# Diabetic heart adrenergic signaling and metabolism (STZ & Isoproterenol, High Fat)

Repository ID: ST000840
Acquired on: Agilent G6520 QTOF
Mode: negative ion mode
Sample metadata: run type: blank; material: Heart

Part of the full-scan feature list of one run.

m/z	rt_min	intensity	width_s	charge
325.031	8.15	5.7e2	6	-
285.101	8.17	1.1e3	47	-
280.235	8.17	1.0e3	13	-
731.476	8.17	6.8e2	74	2
728.559	8.17	6.7e2	10	-
742.547	8.17	5.6e2	14	-
146.028	8.18	1.0e3	81	-
171.103	8.18	8.9e2	9	-
275.107	8.18	8.1e2	8	-
174.059	8.20	5.8e2	42	-
380.975	8.22	7.7e2	35	-
199.096	8.22	5.5e2	8	-
316.878	8.22	5.5e2	8	-
271.105	8.23	9.0e2	27	-
465.134	8.23	6.7e2	11	-
130.089	8.23	5.7e2	18	-
199.102	8.25	7.9e2	12	-
173.044	8.25	7.8e2	13	-
254.177	8.25	7.6e2	14	-
833.636	8.25	5.5e2	55	-
773.490	8.27	7.4e2	20	-
330.979	8.27	6.4e2	24	-
430.977	8.27	5.8e2	36	-
938.994	8.30	8.7e2	167	-
734.972	8.30	7.8e2	41	-
234.999	8.30	6.4e2	27	-
198.957	8.32	9.9e2	25	-
573.494	8.32	7.6e2	41	-
847.638	8.32	6.3e2	31	-
208.936	8.32	5.7e2	20	-
177.040	8.33	9.9e2	28	-
111.000	8.33	6.1e2	19	-
620.596	8.33	5.8e2	28	-
392.292	8.35	6.7e2	15	-
759.977	8.35	6.3e2	34	-
197.806	8.35	6.2e2	13	-
265.028	8.35	5.4e2	46	-
211.079	8.37	1.2e3	75	-
282.251	8.37	6.6e2	7	-
180.033	8.37	6.2e2	9	-
746.484	8.40	1.1e3	7	-
198.113	8.40	1.1e3	14	-
778.579	8.40	7.7e2	47	-
680.625	8.40	5.4e2	9	-
176.983	8.41	7.9e2	96	-
230.986	8.41	7.3e2	47	-
147.048	8.41	7.3e2	8	-
271.105	8.43	9.0e2	15	-
746.471	8.43	8.6e2	15	-
711.941	8.43	7.1e2	34	-
224.167	8.43	6.4e2	7	-
728.574	8.43	6.0e2	25	-
680.614	8.43	5.3e2	18	-
322.115	8.45	6.7e2	8	-
848.629	8.45	6.4e2	6	-
231.086	8.45	5.5e2	11	-
316.110	8.45	5.5e2	5	-
280.237	8.46	9.6e2	75	-
146.028	8.46	8.1e2	61	-
246.898	8.46	7.2e2	40	-
327.230	8.46	5.6e2	30	-
280.144	8.48	1.1e3	14	-
796.491	8.48	5.7e2	9	-
265.156	8.50	1.0e3	10	-
1010.005	8.50	7.2e2	25	-
746.974	8.51	8.9e2	35	-
332.269	8.53	6.7e2	14	-
256.853	8.53	6.5e2	24	-
1015.984	8.53	5.6e2	12	-
773.489	8.53	5.4e2	24	-
284.268	8.55	9.0e2	83	-
223.029	8.56	9.2e2	62	-
157.122	8.58	8.4e2	50	-
1122.016	8.58	7.2e2	9	-
176.984	8.58	6.7e2	9	-
233.045	8.60	1.1e3	7	-
247.050	8.60	9.2e2	26	-
180.993	8.60	6.4e2	7	-
795.979	8.61	8.1e2	10	-
572.502	8.61	6.7e2	39	-
422.225	8.61	6.6e2	7	-
748.984	8.61	6.4e2	17	-
184.100	8.61	5.5e2	4	-
691.976	8.63	7.6e2	136	-
325.031	8.63	7.1e2	22	-
280.982	8.63	6.5e2	21	-
380.972	8.63	5.4e2	9	-
258.920	8.65	1.3e3	50	-
465.128	8.65	6.6e2	7	-
200.889	8.65	6.3e2	48	-
637.202	8.66	5.7e2	8	-
271.101	8.68	7.5e2	41	-
846.622	8.68	6.1e2	39	1
233.041	8.70	9.5e2	10	-
143.072	8.70	6.9e2	13	-
1122.026	8.70	6.3e2	22	-
272.186	8.71	1.1e3	11	-
722.969	8.73	1.2e3	22	-
728.553	8.73	1.1e3	23	-
726.547	8.73	9.4e2	19	-
828.990	8.73	8.2e2	104	-
233.002	8.75	1.2e3	32	-
746.471	8.75	8.6e2	17	-
999.920	8.75	8.2e2	17	-
485.089	8.75	7.6e2	10	-
711.941	8.75	7.4e2	124	-
138.876	8.75	6.3e2	9	-
209.066	8.75	6.1e2	7	-
617.446	8.76	1.0e3	13	1
1001.919	8.76	7.6e2	15	-
297.051	8.76	5.6e2	8	-
184.097	8.76	5.5e2	17	-
700.528	8.78	1.2e3	20	1
289.059	8.78	9.8e2	13	-
487.079	8.78	7.2e2	14	-
729.554	8.78	6.5e2	10	-
392.289	8.78	5.9e2	21	-
759.479	8.78	5.4e2	29	-
615.446	8.80	9.2e2	15	-
727.547	8.80	5.6e2	25	-
599.235	8.80	5.3e2	15	-
857.676	8.81	5.5e2	22	-
180.926	8.83	8.6e2	34	-
120.038	8.83	7.1e2	40	-
136.937	8.85	6.8e2	26	-
197.810	8.85	5.9e2	6	-
233.046	8.86	1.1e3	18	-
683.585	8.90	5.4e2	9	-
599.229	8.91	5.3e2	14	-
197.808	8.93	6.7e2	13	-
406.162	8.93	6.4e2	5	-
177.040	8.95	5.8e2	18	-
247.051	8.96	1.0e3	13	-
285.101	8.96	1.0e3	6	-
230.986	8.96	7.3e2	13	-
572.499	8.96	5.9e2	31	-
232.922	8.98	7.7e2	33	-
683.591	8.98	7.1e2	38	-
198.954	8.98	6.8e2	28	-
152.940	9.00	7.1e2	20	-
195.811	9.00	6.0e2	37	-
848.625	9.01	5.8e2	6	-
198.894	9.03	1.1e3	17	-
112.052	9.03	9.1e2	29	-
208.070	9.04	1.0e3	37	-
1159.988	9.04	7.4e2	11	-
157.123	9.04	7.0e2	14	-
722.972	9.06	9.0e2	28	-
637.206	9.06	8.1e2	16	-
406.159	9.06	6.6e2	38	-
285.097	9.08	7.9e2	10	-
1010.007	9.08	6.1e2	17	-
241.217	9.08	6.1e2	32	-
160.841	9.08	5.6e2	10	-
275.109	9.09	1.0e3	26	-
748.486	9.09	9.4e2	23	-
258.848	9.09	6.7e2	12	-
280.985	9.11	6.8e2	32	-
330.976	9.13	5.4e2	12	-
1112.985	9.14	1.1e3	414	-
249.031	9.14	5.9e2	10	-
233.042	9.16	9.6e2	14	-
98.953	9.16	6.9e2	101	-
465.132	9.16	6.7e2	9	-
726.557	9.16	5.3e2	31	-
289.060	9.18	7.1e2	17	-
746.470	9.19	6.6e2	21	-
1010.005	9.23	6.4e2	74	-
256.851	9.24	6.7e2	8	-
275.106	9.26	6.7e2	30	-
723.478	9.26	5.6e2	20	-
158.083	9.28	1.3e3	9	-
280.240	9.28	7.2e2	9	-
258.922	9.31	1.0e3	19	-
112.052	9.31	8.5e2	27	-
198.960	9.31	7.1e2	10	-
182.923	9.31	5.6e2	11	-
285.100	9.33	8.2e2	27	-
152.885	9.34	5.9e2	17	-
180.990	9.34	5.5e2	7	-
289.061	9.38	7.3e2	13	-
778.581	9.38	5.3e2	41	-
247.047	9.39	8.9e2	11	-
240.881	9.39	6.9e2	17	-
637.207	9.39	6.2e2	38	-
360.241	9.41	7.6e2	10	-
636.209	9.43	6.2e2	39	-
682.594	9.48	5.9e2	36	-
325.032	9.48	5.7e2	16	-
938.990	9.49	7.7e2	11	-
465.123	9.49	5.8e2	14	-
275.111	9.49	5.3e2	9	-
1122.019	9.51	9.2e2	62	-
248.893	9.51	7.1e2	13	-
136.935	9.51	6.9e2	68	-
177.041	9.51	5.3e2	23	-
227.202	9.53	8.8e2	25	-
691.975	9.56	6.1e2	47	-
176.984	9.58	1.2e3	45	-
233.003	9.59	1.2e3	62	-
138.942	9.61	1.3e3	117	-
180.991	9.61	6.1e2	6	-
140.937	9.63	6.4e2	23	-
247.046	9.64	1.2e3	12	-
282.253	9.66	9.8e2	90	-
938.998	9.66	8.8e2	44	-
230.985	9.67	7.7e2	21	-
320.833	9.69	5.8e2	14	-
228.931	9.71	1.2e3	36	-
262.872	9.71	1.0e3	51	-
233.044	9.71	9.5e2	23	-
635.205	9.71	8.0e2	15	-
180.998	9.72	7.6e2	8	-
271.102	9.74	7.3e2	20	-
331.271	9.74	5.6e2	5	-
152.940	9.77	5.5e2	32	-
406.157	9.77	5.4e2	8	-
248.894	9.79	8.2e2	26	-
204.914	9.81	1.3e3	43	-
248.896	9.81	1.2e3	15	-
294.904	9.81	8.4e2	29	-
285.099	9.81	8.3e2	21	-
130.087	9.81	7.2e2	16	-
134.973	9.81	6.0e2	26	-
352.862	9.82	9.7e2	23	-
182.925	9.82	8.9e2	28	-
162.960	9.82	8.8e2	36	-
306.855	9.82	8.7e2	33	-
275.105	9.82	5.5e2	6	-
164.979	9.84	7.9e2	26	-
410.820	9.84	7.1e2	28	-
258.917	9.84	6.5e2	10	-
344.852	9.84	6.4e2	10	-
228.933	9.86	1.1e3	17	-
364.812	9.86	5.5e2	40	-
286.893	9.87	1.2e3	32	-
140.935	9.87	6.9e2	24	-
282.253	9.87	6.9e2	45	-
98.953	9.89	6.1e2	20	-
294.905	9.91	9.1e2	13	-
362.816	9.91	7.8e2	27	-
208.072	9.91	6.9e2	17	-
156.954	9.91	5.9e2	27	-
346.849	9.91	5.3e2	11	-
344.850	9.92	6.8e2	12	-
430.973	9.92	5.8e2	31	-
176.983	9.94	1.2e3	20	-
182.923	9.94	8.0e2	13	-
722.462	9.94	5.4e2	10	-
304.858	9.96	1.2e3	35	-
747.483	9.96	9.7e2	41	-
635.212	9.96	7.2e2	13	-
1160.001	9.96	6.7e2	5	-
240.882	9.97	8.8e2	16	-
120.037	9.97	7.0e2	8	-
177.038	9.97	6.4e2	27	-
233.040	9.99	6.6e2	14	-
180.998	9.99	6.0e2	24	-
320.833	9.99	5.8e2	12	-
296.844	9.99	5.7e2	8	-
111.000	9.99	5.3e2	5	-
275.110	9.99	5.3e2	29	-
271.102	10.01	6.2e2	11	-
152.938	10.02	6.6e2	16	-
180.925	10.06	1.3e3	8	-
232.999	10.06	7.3e2	19	-
138.941	10.07	6.7e2	8	-
285.099	10.07	6.4e2	33	-
1017.963	10.07	5.9e2	25	-
316.808	10.07	5.8e2	38	-
248.975	10.09	1.1e3	8	-
325.026	10.09	8.0e2	10	-
314.810	10.12	6.7e2	43	-
195.811	10.16	7.0e2	36	-
331.263	10.16	6.8e2	13	-
132.922	10.16	6.4e2	21	-
443.130	10.17	1.3e3	24	1
252.833	10.17	5.7e2	5	-
215.034	10.19	6.2e2	39	-
208.069	10.19	5.5e2	11	-
115.041	10.21	9.9e2	5	-
233.923	10.21	8.1e2	9	-
197.808	10.22	9.8e2	33	-
249.037	10.22	8.6e2	7	-
198.956	10.24	1.3e3	14	-
336.899	10.24	1.0e3	11	-
325.031	10.24	9.3e2	18	-
345.088	10.24	8.5e2	23	-
257.926	10.24	8.0e2	14	-
288.907	10.24	7.8e2	6	-
108.901	10.24	6.2e2	16	-
326.759	10.24	6.0e2	7	-
132.918	10.24	5.3e2	13	-
257.922	10.26	1.1e3	11	-
314.906	10.26	1.1e3	6	-
330.921	10.26	1.1e3	11	-
154.879	10.26	6.5e2	17	-
772.484	10.26	6.1e2	36	-
210.932	10.27	1.0e3	13	-
136.891	10.27	9.6e2	48	-
248.839	10.27	7.1e2	17	-
234.925	10.27	7.0e2	9	-
328.757	10.27	5.3e2	10	-
635.210	10.29	8.2e2	25	1
242.176	10.29	5.4e2	13	-
250.835	10.31	9.0e2	18	-
162.839	10.31	7.2e2	27	-
263.003	10.31	5.7e2	8	-
274.054	10.31	5.7e2	9	-
160.842	10.32	7.1e2	24	-
152.941	10.37	5.5e2	5	-
157.122	10.37	5.5e2	14	-
747.984	10.37	5.3e2	10	-
180.998	10.39	8.4e2	16	-
362.817	10.39	6.6e2	10	-
156.953	10.39	5.7e2	17	-
284.266	10.40	6.6e2	60	-
280.981	10.40	5.6e2	10	-
240.883	10.42	1.1e3	18	3
233.004	10.42	9.9e2	7	-
275.105	10.42	5.7e2	23	-
304.858	10.44	1.3e3	15	-
286.892	10.44	1.2e3	10	-
294.904	10.44	1.0e3	32	-
938.998	10.44	6.5e2	40	-
289.060	10.45	6.1e2	15	-
302.863	10.45	6.0e2	21	-
421.228	10.45	5.4e2	16	-
134.972	10.49	5.9e2	39	-
306.853	10.52	9.2e2	31	-
352.863	10.52	8.4e2	43	-
136.890	10.54	7.0e2	12	-
98.952	10.54	6.4e2	31	-
603.960	10.57	7.5e2	46	-
244.906	10.57	5.4e2	46	-
198.956	10.59	7.5e2	19	-
1010.008	10.59	5.8e2	145	-
320.828	10.59	5.6e2	19	-
286.898	10.60	9.0e2	12	-
187.042	10.62	7.1e2	5	-
140.935	10.62	5.8e2	34	-
248.897	10.64	8.7e2	13	-
93.036	10.64	5.5e2	50	-
196.899	10.65	1.0e3	9	-
248.894	10.65	9.2e2	56	-
174.059	10.65	5.7e2	33	-
958.236	10.67	8.3e2	15	-
320.833	10.67	6.0e2	17	-
362.819	10.67	5.9e2	37	-
233.002	10.69	8.0e2	32	-
181.006	10.69	7.2e2	17	-
344.853	10.69	6.2e2	38	-
282.252	10.70	7.4e2	20	-
137.035	10.72	1.1e3	9	-
182.924	10.72	8.0e2	47	-
152.939	10.74	5.9e2	82	-
289.066	10.77	5.9e2	6	-
162.961	10.79	9.2e2	47	-
146.027	10.79	6.6e2	57	-
285.099	10.79	6.4e2	14	-
136.891	10.80	6.9e2	15	-
262.873	10.84	1.1e3	38	-
304.859	10.85	9.9e2	8	-
120.038	10.87	7.8e2	47	-
294.900	10.87	7.2e2	12	-
211.080	10.87	6.9e2	8	-
233.044	10.87	6.8e2	7	-
258.918	10.87	6.8e2	19	-
967.000	10.89	8.2e2	23	-
247.043	10.90	1.2e3	27	-
240.883	10.90	7.6e2	36	-
320.833	10.90	5.7e2	15	-
405.156	10.92	1.2e3	23	-
286.895	10.92	9.1e2	8	-
157.122	10.94	5.7e2	14	-
164.978	10.95	8.6e2	52	-
443.131	10.97	1.2e3	32	-
1015.996	10.98	5.3e2	24	-
181.000	11.03	7.6e2	7	-
771.978	11.03	5.4e2	10	-
233.042	11.05	5.8e2	12	-
138.941	11.07	1.3e3	81	-
232.998	11.10	7.8e2	13	-
1010.000	11.10	5.4e2	9	-
285.102	11.17	5.8e2	9	-
248.975	11.22	9.9e2	18	-
162.960	11.22	6.0e2	34	-
164.980	11.23	7.5e2	11	-
232.926	11.25	1.1e3	9	-
405.157	11.28	1.2e3	18	-
258.921	11.28	6.5e2	42	-
228.931	11.30	8.3e2	8	-
196.901	11.30	5.5e2	36	-
262.872	11.35	7.4e2	38	-
256.852	11.37	8.9e2	9	-
258.849	11.40	6.6e2	20	-
120.039	11.42	7.2e2	43	-
284.266	11.42	6.8e2	69	-
286.905	11.42	6.5e2	18	-
636.208	11.43	5.7e2	12	-
